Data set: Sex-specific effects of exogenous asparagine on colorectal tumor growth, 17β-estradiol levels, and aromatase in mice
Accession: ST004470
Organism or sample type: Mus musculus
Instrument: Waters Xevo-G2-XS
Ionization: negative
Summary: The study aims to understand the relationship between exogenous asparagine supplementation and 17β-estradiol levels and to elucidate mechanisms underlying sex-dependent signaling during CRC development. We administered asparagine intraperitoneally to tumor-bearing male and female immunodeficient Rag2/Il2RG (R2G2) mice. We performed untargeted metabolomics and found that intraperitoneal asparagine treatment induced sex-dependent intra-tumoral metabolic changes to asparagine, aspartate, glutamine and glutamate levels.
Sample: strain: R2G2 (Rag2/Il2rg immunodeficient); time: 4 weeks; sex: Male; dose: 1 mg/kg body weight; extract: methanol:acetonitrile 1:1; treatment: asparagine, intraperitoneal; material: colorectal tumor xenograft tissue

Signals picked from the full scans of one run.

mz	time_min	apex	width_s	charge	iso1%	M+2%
272.881	10.06	8.9e2	3	-	-	-
396.861	10.07	1.4e3	3	-	-	-
274.877	10.07	1.3e3	4	-	-	-
272.884	10.09	9.5e2	3	-	-	-
255.229	10.10	1.6e3	10	-	-	-
281.247	10.11	1.3e3	11	-	-	-
272.881	10.11	8.8e2	3	1	28	-
318.886	10.11	7.5e2	31	-	-	-
233.151	10.12	8.0e2	16	-	-	-
215.073	10.14	1.2e3	8	-	-	-
336.896	10.15	3.2e3	32	-	-	-
337.895	10.15	9.6e2	20	-	-	-
360.933	10.16	7.3e2	23	1	27	-
257.925	10.16	8.6e2	5	-	-	-
135.969	10.17	1.0e3	16	-	-	-
198.951	10.18	7.4e2	14	1	24	-
258.919	10.18	2.8e3	15	-	-	-
397.222	10.18	7.8e2	6	-	-	-
235.955	10.19	8.6e2	2	-	-	-
712.484	10.19	1.7e3	6	-	-	-
300.965	10.19	1.1e3	4	-	-	-
166.982	10.20	9.3e2	17	-	-	-
178.981	10.20	7.7e2	20	-	-	-
648.630	10.20	1.5e3	4	1	48	-
421.877	10.20	7.3e2	11	-	-	-
724.481	10.21	1.2e3	14	-	-	-
300.970	10.21	8.1e2	9	-	-	-
283.260	10.22	8.6e2	2	-	-	-
648.625	10.22	1.5e3	23	1	49	-
714.492	10.22	1.3e3	7	1	44	-
650.640	10.22	1.2e3	18	-	-	-
725.990	10.23	2.7e3	23	1	67	-
281.244	10.23	1.2e3	7	-	-	-
274.877	10.23	8.6e2	7	-	-	-
257.922	10.23	7.5e2	2	-	-	-
702.494	10.23	7.4e2	33	-	-	-
726.497	10.25	3.0e3	43	1	42	-
714.496	10.25	1.7e3	32	-	-	-
611.140	10.25	7.4e2	18	1	33	-
701.490	10.26	1.7e3	66	-	-	-
699.474	10.26	7.6e2	19	-	-	-
727.499	10.27	1.3e3	12	-	-	-
724.987	10.27	8.9e2	9	-	-	-
713.489	10.27	2.5e3	24	2	73	-
712.481	10.27	2.0e3	8	2	85	-
700.482	10.28	9.7e2	10	2	86	-
711.630	10.28	7.8e2	2	1	47	-
701.991	10.29	1.4e3	35	-	-	-
715.002	10.30	8.8e2	4	-	-	-
421.872	10.31	7.5e2	22	-	-	-
255.232	10.32	1.3e3	3	-	-	-
76.969	10.32	3.4e3	24	-	-	-
255.229	10.34	1.4e3	13	-	-	-
281.244	10.34	1.3e3	4	-	-	-
700.481	10.35	8.7e2	31	-	-	-
283.263	10.37	9.8e2	4	-	-	-
281.247	10.40	1.4e3	3	-	-	-
124.006	10.42	1.9e3	49	-	-	-
255.232	10.42	1.5e3	4	-	-	-
650.646	10.44	8.4e2	2	-	-	-
281.247	10.45	1.5e3	20	-	-	-
255.229	10.45	1.4e3	3	-	-	-
715.004	10.45	7.8e2	3	-	-	-
337.203	10.46	9.0e2	30	-	-	-
326.186	10.47	8.0e2	25	-	-	-
283.260	10.48	1.1e3	3	-	-	-
650.637	10.48	8.4e2	11	-	-	-
397.224	10.49	1.1e3	15	-	-	-
728.007	10.49	8.8e2	19	-	-	-
725.991	10.52	2.4e3	55	-	-	-
714.999	10.53	8.1e2	9	-	-	-
724.480	10.54	8.9e2	21	-	-	-
283.260	10.56	9.0e2	4	-	-	-
258.919	10.56	8.4e2	12	-	-	-
266.148	10.57	7.4e2	24	-	-	-
279.232	10.57	7.4e2	8	-	-	-
283.263	10.61	1.0e3	5	-	-	-
266.151	10.61	8.4e2	4	-	-	-
255.229	10.62	1.5e3	11	-	-	-
397.220	10.62	1.1e3	3	-	-	-
714.996	10.62	7.8e2	27	-	-	-
194.904	10.67	3.2e3	24	-	-	-
336.896	10.67	7.5e2	2	-	-	-
99.924	10.68	2.1e3	38	-	-	-
272.881	10.69	8.0e2	8	-	-	-
266.148	10.69	9.7e2	6	-	-	-
117.927	10.70	1.5e3	36	-	-	-
336.896	10.71	7.4e2	14	-	-	-
283.263	10.73	1.0e3	6	-	-	-
114.933	10.73	8.5e2	45	-	-	-
161.911	10.75	8.5e2	30	-	-	-
279.232	10.77	7.8e2	4	-	-	-
714.496	10.80	1.1e3	12	-	-	-
281.244	10.81	1.7e3	5	-	-	-
255.232	10.82	1.4e3	3	-	-	-
283.260	10.84	1.1e3	7	-	-	-
231.940	10.84	8.3e2	3	-	-	-
714.499	10.86	9.7e2	4	-	-	-
279.229	10.88	8.3e2	5	-	-	-
266.148	10.88	7.6e2	8	-	-	-
